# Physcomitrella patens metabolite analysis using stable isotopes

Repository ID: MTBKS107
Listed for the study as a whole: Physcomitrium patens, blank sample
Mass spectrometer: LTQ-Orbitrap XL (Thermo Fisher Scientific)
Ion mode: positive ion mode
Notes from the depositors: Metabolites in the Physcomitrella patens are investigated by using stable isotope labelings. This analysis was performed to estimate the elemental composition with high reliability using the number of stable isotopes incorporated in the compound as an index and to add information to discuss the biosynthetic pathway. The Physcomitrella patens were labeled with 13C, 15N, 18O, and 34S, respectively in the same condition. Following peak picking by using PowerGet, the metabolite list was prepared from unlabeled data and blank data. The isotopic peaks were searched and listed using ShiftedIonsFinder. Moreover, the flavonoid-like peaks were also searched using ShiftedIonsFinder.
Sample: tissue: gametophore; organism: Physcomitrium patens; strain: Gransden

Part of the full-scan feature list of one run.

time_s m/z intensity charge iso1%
2769 801.551 5.7e4 - -
2769 640.502 5.1e4 - -
2769 568.428 2.4e4 - -
2769 551.425 1.6e4 1 41
2772 729.421 4.7e4 1 49
2772 764.458 3.8e4 1 44
2778 327.232 2.0e4 1 20
2778 783.541 1.8e4 - -
2780 639.499 1.1e5 - -
2780 658.417 4.8e4 1 34
2780 910.516 4.2e4 1 42
2780 802.555 3.2e4 - -
2780 721.416 2.9e4 1 39
2780 893.490 1.9e4 - -
2786 869.490 7.4e4 1 49
2786 851.479 3.5e4 1 38
2786 780.453 3.0e4 1 37
2786 707.437 2.7e4 1 36
2786 745.416 2.1e4 1 36
2786 891.472 1.6e4 - -
2789 886.517 1.4e5 1 47
2789 656.401 2.9e4 1 44
2792 632.401 1.9e4 1 42
2800 297.083 4.6e4 - -
2800 643.588 3.7e4 - -
2811 536.265 3.3e4 1 32
2811 724.465 2.5e4 1 38
2811 722.461 2.3e4 1 39
2811 522.249 2.2e4 1 32
2813 475.298 2.4e4 1 35
2832 1009.587 1.8e4 1 50
2837 340.349 2.0e4 - -
2840 660.433 7.6e4 1 32
2840 663.499 6.7e4 1 42
2840 825.552 5.7e4 1 53
2840 987.605 2.6e4 1 63
2840 625.395 2.0e4 1 32
2840 607.385 1.9e4 1 31
2840 766.532 1.8e4 1 37
2840 337.274 1.7e4 - -
2843 416.361 2.1e4 - -
2848 663.411 2.8e4 1 35
2848 698.448 2.6e4 1 41
2848 501.358 1.9e4 - -
2854 591.499 1.1e5 1 40
2854 415.357 7.8e4 - -
2854 753.552 6.6e4 1 44
2854 297.243 3.9e4 1 20
2854 722.506 3.1e4 1 39
2854 788.544 2.5e4 1 43
2854 413.374 1.6e4 1 30
2856 621.271 4.9e4 - -
2856 772.585 3.6e4 - -
2856 745.566 2.5e4 - -
2870 771.582 1.5e5 - -
2870 791.480 8.4e4 1 50
2870 279.159 6.7e4 1 12
2870 744.563 6.0e4 - -
2870 678.479 4.0e4 - -
2870 573.488 3.6e4 1 44
2870 629.427 3.5e4 1 35
2870 623.276 2.7e4 1 38
2870 831.472 2.3e4 1 56
2870 984.663 2.3e4 1 59
2870 960.663 1.9e4 - -
2870 467.374 1.8e4 1 20
2873 149.023 2.0e4 - -
2876 713.427 1.8e4 1 40
2879 748.464 2.6e4 1 37
2884 329.317 1.4e5 1 17
2884 280.264 1.3e5 1 18
2884 343.332 4.4e4 - -
2884 634.453 4.0e4 1 27
2884 320.256 3.4e4 - -
2884 954.616 3.3e4 1 41
2887 590.427 3.7e4 1 27
2887 272.259 1.7e4 - -
2890 686.440 2.8e4 1 30
2893 679.406 1.7e4 1 34
2895 696.433 3.3e4 1 33
2895 710.448 2.1e4 1 41
2898 801.552 5.3e4 1 53
2898 783.541 1.9e4 1 47
2901 639.499 1.1e5 1 47
2901 826.517 5.7e4 1 41
2901 791.480 2.1e4 - -
2904 594.377 9.9e4 - -
2904 823.534 4.3e4 1 49
2904 546.401 3.1e4 1 30
2910 527.374 1.3e5 1 36
2910 729.420 5.6e4 1 39
2910 707.437 1.6e4 1 34
2910 738.480 1.6e4 1 40
2915 595.381 3.1e4 1 16
2918 746.448 2.1e4 1 41
2918 502.375 2.0e4 1 25
2918 652.419 1.8e4 1 30
2927 660.433 6.9e4 1 31
2941 284.295 5.7e4 1 18
2941 846.610 4.8e4 1 53
